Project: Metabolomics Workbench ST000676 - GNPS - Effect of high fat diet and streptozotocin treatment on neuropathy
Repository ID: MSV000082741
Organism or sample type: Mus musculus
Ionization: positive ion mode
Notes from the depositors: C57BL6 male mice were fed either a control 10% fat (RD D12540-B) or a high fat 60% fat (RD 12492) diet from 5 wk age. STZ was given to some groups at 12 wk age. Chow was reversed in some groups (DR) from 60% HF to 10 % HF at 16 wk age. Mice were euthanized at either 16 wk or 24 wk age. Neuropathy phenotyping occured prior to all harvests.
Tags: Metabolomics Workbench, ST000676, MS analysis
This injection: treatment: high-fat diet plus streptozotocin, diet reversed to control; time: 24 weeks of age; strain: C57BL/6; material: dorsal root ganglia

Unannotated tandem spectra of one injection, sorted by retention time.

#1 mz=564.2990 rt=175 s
504.278 999
564.300 589
443.222 576
461.236 41
256.298 39
503.238 25
257.300 25
461.219 20

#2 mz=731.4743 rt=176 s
731.472 999
722.963 794
256.299 56
291.231 41
658.355 35
714.400 35
671.296 35
723.472 32
723.441 24
685.328 23

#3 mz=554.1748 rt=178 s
371.101 999
355.072 612
554.173 302
537.438 263
223.064 253
281.051 207
266.997 160
207.030 115
537.150 95
327.202 57

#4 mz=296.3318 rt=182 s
149.023 999
296.332 418
279.159 200
205.085 183
121.028 31

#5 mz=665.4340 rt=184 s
665.435 999
656.920 907
291.232 63
593.847 46
657.445 43
247.207 31
165.089 30
585.331 26
121.065 20

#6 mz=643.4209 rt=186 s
634.907 999
643.420 945
571.833 78
256.299 48
291.232 46
257.303 43
635.415 38
247.207 35
365.137 32
571.254 27

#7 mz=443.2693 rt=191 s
443.268 999
309.211 694
323.227 354
383.247 187
327.224 34
301.142 21
324.240 19
191.021 17

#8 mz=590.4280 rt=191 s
590.432 999
312.362 145
312.346 142
573.399 103
573.420 66
291.228 63
555.267 58
447.270 52
309.193 33
85.106 11

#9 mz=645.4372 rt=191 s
301.141 999
645.436 293
367.283 110
301.071 28

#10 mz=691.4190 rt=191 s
413.267 999
691.425 643
301.141 272
576.511 101
631.461 67
631.496 67
631.281 56
184.067 42
407.230 36
631.294 34

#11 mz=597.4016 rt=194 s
219.174 999
597.400 947
580.384 62
203.145 41
580.364 34
163.109 21

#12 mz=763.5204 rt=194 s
763.515 999
727.543 216
401.254 133
309.212 121
653.514 88
635.489 80
419.229 75
383.244 73
690.459 71
653.491 63

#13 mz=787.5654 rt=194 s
787.560 999
443.265 807
727.542 303
309.210 143
383.248 77
653.492 75
401.256 71
635.485 65
667.507 46
727.492 24

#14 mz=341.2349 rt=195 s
323.226 999
324.291 153
149.133 134
229.043 101
152.064 97
215.023 89
229.157 74
71.084 72
167.087 71
193.193 68

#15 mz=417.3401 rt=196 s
417.334 999
399.338 500
335.124 297
361.188 196
400.358 88
163.153 38
59.059 34
366.323 28
287.161 25
69.072 24

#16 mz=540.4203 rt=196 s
540.428 999
523.402 837
191.108 263
253.106 251
165.091 136
482.227 124
480.208 124
235.093 114
480.232 110
480.258 96

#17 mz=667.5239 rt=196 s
667.520 999
323.224 126
309.206 115
282.313 74
607.486 60
631.606 50
301.145 46
607.514 44
383.262 29
383.247 16

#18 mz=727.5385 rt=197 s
667.523 999
727.534 238
443.268 193
309.211 109
323.226 48
342.368 43
383.248 39
607.486 36

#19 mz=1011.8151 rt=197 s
1011.812 999
667.521 924
727.525 98
309.205 76
727.568 63
727.476 30
951.716 29

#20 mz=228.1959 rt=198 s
228.194 999
175.148 380
193.157 309
211.166 266
95.085 239
81.069 203
67.056 168
109.102 161
83.087 74
55.056 70

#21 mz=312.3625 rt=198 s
312.361 999
267.267 950
295.214 75
295.189 66
149.019 55
221.118 46
57.072 42
95.086 40
71.088 34
228.234 33

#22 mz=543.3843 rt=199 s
413.322 999
543.387 568
525.374 489
336.290 169
439.205 90
483.208 66
149.075 50
294.289 43
265.254 20

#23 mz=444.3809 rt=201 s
444.380 999
59.062 453
310.211 71
386.262 32
324.223 29
427.324 17
426.429 17
88.118 15
270.320 13
409.330 12

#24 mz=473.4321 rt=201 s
413.269 999
88.113 644
59.064 436
361.192 218
415.289 187
353.233 187
270.314 164
413.204 125
267.123 75
249.153 73

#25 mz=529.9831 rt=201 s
529.982 999
256.267 168
473.922 155
140.143 119
473.906 75
58.070 28
417.306 11
270.311 9

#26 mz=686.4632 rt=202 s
391.285 999
149.023 379
279.159 345
686.455 165
205.083 91
296.328 86
408.314 75
167.034 75
296.297 52
270.316 32

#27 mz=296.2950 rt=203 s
149.023 999
296.294 233
279.159 190
205.085 147
121.028 34

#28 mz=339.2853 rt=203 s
339.289 999
256.963 83
321.318 45
158.998 36
59.062 35
219.024 35
114.961 34
278.925 31
321.291 28
219.080 25

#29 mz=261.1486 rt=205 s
98.975 999
158.995 302
140.002 195
141.006 178
99.982 150
178.097 120
128.961 68
160.043 38

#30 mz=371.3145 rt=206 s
371.319 999
88.112 843
129.053 775
270.319 444
111.045 379
59.062 339
259.197 271
241.179 250
354.348 202
147.065 184

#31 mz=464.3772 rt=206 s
74.098 999
423.320 958
423.349 380
270.319 370
184.074 344
447.106 333
180.975 254
124.998 246
306.286 238
429.083 222

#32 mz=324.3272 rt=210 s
324.326 999
149.021 163
279.160 158
205.083 71
223.110 63
100.079 32
242.249 23
57.071 20
307.167 17
307.268 17

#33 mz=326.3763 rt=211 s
326.381 999
285.297 80
285.170 74
268.299 44
242.282 31
309.222 22
284.285 21
309.203 17
88.114 16
309.277 16

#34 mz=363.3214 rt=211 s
363.320 999
251.197 341
149.022 155
328.252 112
328.287 104
209.156 72
345.320 71
251.050 60
241.157 55
242.985 45

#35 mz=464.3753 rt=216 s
74.097 999
429.092 456
447.115 282
341.024 193
431.085 99
447.389 85
429.349 83
446.391 80
306.275 80
404.293 77

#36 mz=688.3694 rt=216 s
298.310 999
298.346 553
688.370 524
671.347 422
391.286 265
551.288 258
431.228 130
149.022 110
549.279 68
392.292 67

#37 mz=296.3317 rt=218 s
296.332 999
149.023 930
279.158 176
205.085 142
121.028 31

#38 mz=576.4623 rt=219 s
298.346 999
279.156 224
149.023 172
298.310 138
205.085 117
576.458 43
279.088 22

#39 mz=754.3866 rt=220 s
754.387 999
457.291 480
298.347 370
401.227 153
401.212 48
298.310 40
364.327 26
345.168 21
413.272 21
752.219 19

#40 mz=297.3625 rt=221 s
149.023 999
150.027 960
280.161 402
206.088 238
205.088 133
256.274 45
279.159 32
279.228 28
196.139 24
143.110 23

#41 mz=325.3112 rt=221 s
284.294 999
220.981 50
241.215 49
284.170 42
280.166 39
307.298 36
289.298 36
97.096 33
205.081 30
149.025 28

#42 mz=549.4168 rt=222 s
549.424 999
489.249 392
540.908 276
270.314 189
317.103 150
271.328 110
271.312 78
204.978 78
377.139 59
133.087 54

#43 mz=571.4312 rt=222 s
571.437 999
413.268 628
562.917 239
458.311 185
133.084 139
298.267 75
59.065 33
89.059 14

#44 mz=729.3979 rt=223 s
729.401 999
338.372 70
609.187 49
338.348 42
59.064 38
339.386 36

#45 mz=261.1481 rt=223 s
98.976 999
135.078 908
99.977 582
140.002 552
160.041 525
158.991 458
191.146 430
201.021 368
163.103 199
141.010 185

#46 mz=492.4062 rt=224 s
102.128 999
492.409 763
475.316 220
363.186 112
419.246 97
475.283 69
251.044 50
307.113 42
101.108 32
362.182 30

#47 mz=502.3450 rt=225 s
502.347 999
401.224 770
457.288 755
467.382 160
345.152 75
345.167 67
313.274 62
485.334 51
485.373 44
289.095 40

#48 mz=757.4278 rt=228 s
479.272 999
757.432 476
413.265 110
367.242 59
301.143 58
697.318 41
713.250 25
367.209 24
367.369 24
184.075 21

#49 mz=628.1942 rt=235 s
371.101 999
628.196 912
355.069 823
445.121 279
223.063 228
341.017 204
266.998 177
429.089 173
281.053 163
297.081 90

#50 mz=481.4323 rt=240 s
481.437 999
284.332 234
285.336 189
425.369 98
413.264 93
284.342 66
167.993 66
413.288 65
421.269 47
140.141 44

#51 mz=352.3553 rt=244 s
352.358 999
74.098 311
294.307 52
334.316 51
282.272 43
310.307 33
294.318 32
334.342 26
268.307 23
334.309 17

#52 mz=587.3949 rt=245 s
587.394 999
284.330 110
285.337 107
59.062 30
413.272 7

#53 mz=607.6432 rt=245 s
284.330 999
324.323 87
184.069 46
185.079 29
286.334 21

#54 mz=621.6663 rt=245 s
284.331 999
338.342 610
621.664 274
285.335 26

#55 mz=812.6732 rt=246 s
812.669 999
284.331 571
529.350 25
627.530 18
627.551 16

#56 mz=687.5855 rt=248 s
284.331 999
687.589 606
392.288 215
391.285 156
149.022 105
279.157 80
280.162 60
167.032 25
285.333 24
150.025 24

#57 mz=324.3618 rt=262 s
324.360 999
279.161 135
149.023 116
205.082 68
223.100 60
69.071 28
289.163 18
282.176 18
282.318 18
240.094 16

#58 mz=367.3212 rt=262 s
88.112 999
89.115 342
349.330 240
322.310 111
297.319 50
110.061 40
89.075 29
325.317 27
338.348 24
88.076 23

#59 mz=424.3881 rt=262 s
424.388 999
59.063 291
406.387 199
368.273 189
407.331 169
323.223 124
407.317 100
389.266 97
406.411 80
389.377 78

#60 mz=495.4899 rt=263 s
413.266 999
495.485 699
349.335 109
477.480 91
477.236 61
477.504 57
435.156 51
301.141 45
477.451 38
450.478 37

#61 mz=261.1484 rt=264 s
98.975 999
243.172 535
99.975 367
159.999 310
159.004 309
159.032 185
160.026 124
59.065 75
141.005 58
55.020 36

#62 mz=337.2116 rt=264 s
59.063 999
337.212 665
279.093 51
219.068 41
201.043 23

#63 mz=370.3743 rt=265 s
352.358 999
59.062 404
352.391 328
312.323 235
353.338 215
310.349 123
282.320 74
254.286 64
317.326 62
352.325 56

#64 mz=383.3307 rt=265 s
383.332 999
301.142 336
348.326 336
366.335 104
110.058 56
338.337 48
365.394 28
365.341 25
270.315 19
81.069 18

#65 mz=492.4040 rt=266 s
102.128 999
363.188 78
419.234 62
475.305 58
391.276 42
391.294 42
307.108 37
419.243 33
167.041 28
60.082 23

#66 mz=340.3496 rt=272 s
254.284 999
298.310 513
280.300 116
323.320 78
284.295 47
305.313 36
270.314 33
70.066 27

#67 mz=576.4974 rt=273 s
298.345 999
334.244 86
352.255 68
558.453 48
541.447 28
102.127 27
281.164 21

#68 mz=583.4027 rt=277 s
583.399 999
111.092 955
271.321 104
473.324 67
272.335 63
270.313 53
425.350 29
566.431 23

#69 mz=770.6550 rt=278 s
770.657 999
298.348 405
473.317 155
417.255 87
474.322 67
475.326 59
361.192 57
297.336 29
298.310 27
296.329 26

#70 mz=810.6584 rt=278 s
473.317 999
810.662 836
338.377 389
417.255 247
361.193 142
338.340 58
372.265 45
354.250 44
793.573 29
391.273 25

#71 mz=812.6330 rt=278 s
340.395 999
340.320 303
812.627 138
474.325 118
473.320 109
627.521 80
475.327 77
338.372 75
339.384 45
418.265 44

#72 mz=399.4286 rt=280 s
88.112 999
399.429 431
382.381 62
338.971 43
255.199 31
313.322 31
381.390 22
340.353 20

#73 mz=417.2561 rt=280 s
417.255 999
361.194 998
249.070 381
305.134 355
155.027 57
256.189 49
400.354 26

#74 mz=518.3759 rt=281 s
518.374 999
473.316 695
361.195 505
417.257 405
305.134 107
381.295 50
249.071 46
381.330 23
159.068 20

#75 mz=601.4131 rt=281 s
601.420 999
129.104 636
87.055 292
426.316 109

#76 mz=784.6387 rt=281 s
473.318 999
784.638 639
417.254 310
361.190 197
312.325 23

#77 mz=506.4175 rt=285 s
489.314 999
377.188 517
506.423 380
433.253 335
88.114 219
321.123 212
265.062 94

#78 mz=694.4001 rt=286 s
694.402 999
579.534 933
74.097 64
414.266 54
415.264 40
407.263 25
416.263 20

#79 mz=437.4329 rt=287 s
437.439 999
377.131 556
420.316 309
392.288 236
261.043 176
149.022 154
88.112 110
217.051 75
150.026 65
419.393 61

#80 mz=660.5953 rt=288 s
270.315 999
660.592 176
184.073 114

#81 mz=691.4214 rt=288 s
413.267 999
691.418 371
184.072 303
301.141 290

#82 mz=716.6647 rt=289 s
326.341 999
391.288 388
716.670 122
149.022 110
279.161 44
298.350 44
167.035 33
601.529 24
699.507 24
261.145 22

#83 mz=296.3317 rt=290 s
149.023 999
296.331 205
205.085 142
279.158 137
121.029 31

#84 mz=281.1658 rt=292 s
151.028 999
150.026 892
149.023 646
281.165 339
207.091 168
206.089 91
121.031 42
123.033 41
205.084 33
122.029 22

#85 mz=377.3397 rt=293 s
377.340 999
256.961 131
261.041 36
360.353 28
359.236 24
342.314 23
359.220 16
214.952 15
149.018 15
59.063 13

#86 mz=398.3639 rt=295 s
398.366 999
338.345 399
282.314 219
381.374 209
342.345 97
296.335 91
280.300 91
356.352 76
366.371 76
114.090 64

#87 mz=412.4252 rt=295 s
395.391 999
354.371 657
338.381 344
59.063 311
324.328 222
394.402 204
394.439 159
296.333 158
284.295 124
338.369 105

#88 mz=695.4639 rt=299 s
580.539 999
695.465 753
579.525 124
71.062 57
635.435 33
608.473 33
417.379 27
597.478 27

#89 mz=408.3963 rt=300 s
149.023 999
391.284 630
167.032 138
279.159 89
261.150 37
113.131 32
71.087 25

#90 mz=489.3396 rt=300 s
489.343 999
377.215 316
433.276 278
376.214 238
432.277 171
320.148 133
321.150 109
264.085 82
265.092 67
433.301 60

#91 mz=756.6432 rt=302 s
270.314 999
756.632 882
366.412 595
615.496 312
697.478 206
366.390 122
738.489 81
551.514 80
573.487 71
573.464 61

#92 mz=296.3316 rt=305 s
149.023 999
296.331 359
279.159 171
205.086 146
121.028 32

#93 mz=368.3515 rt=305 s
282.315 999
323.331 792
88.113 365
256.265 246
296.338 242
89.118 222
326.336 163
350.352 113
350.374 104
308.326 85

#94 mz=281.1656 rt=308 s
151.028 999
150.026 880
149.023 545
281.165 279
207.091 191
206.088 103
205.085 54
121.027 40
122.030 27
123.031 24

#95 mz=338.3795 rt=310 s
338.377 999
59.062 198
321.317 108
60.083 42
256.266 35
60.067 28
97.102 23
184.172 22
303.296 22
303.312 21

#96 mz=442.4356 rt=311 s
442.434 999
425.396 312
59.061 228
407.268 146
384.381 119
102.123 110
88.113 91
425.356 75
424.394 75
407.354 73

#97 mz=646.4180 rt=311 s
646.424 999
368.389 354
587.344 135
368.413 87
256.297 69
587.376 25
284.294 14
368.438 13
279.164 11
256.311 11

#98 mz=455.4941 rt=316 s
368.389 999
414.271 596
455.494 575
88.112 246
413.265 99
284.295 71
438.427 59
312.362 32
301.139 27
177.135 24

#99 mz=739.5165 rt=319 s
739.520 999
550.495 247
680.448 184
680.412 42
556.442 37
549.488 27
722.492 26
162.953 16
341.404 16
313.364 13

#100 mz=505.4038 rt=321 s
505.402 999
59.062 162
447.405 30
312.370 25
503.800 24
503.859 16
487.382 16
313.366 13
312.385 13
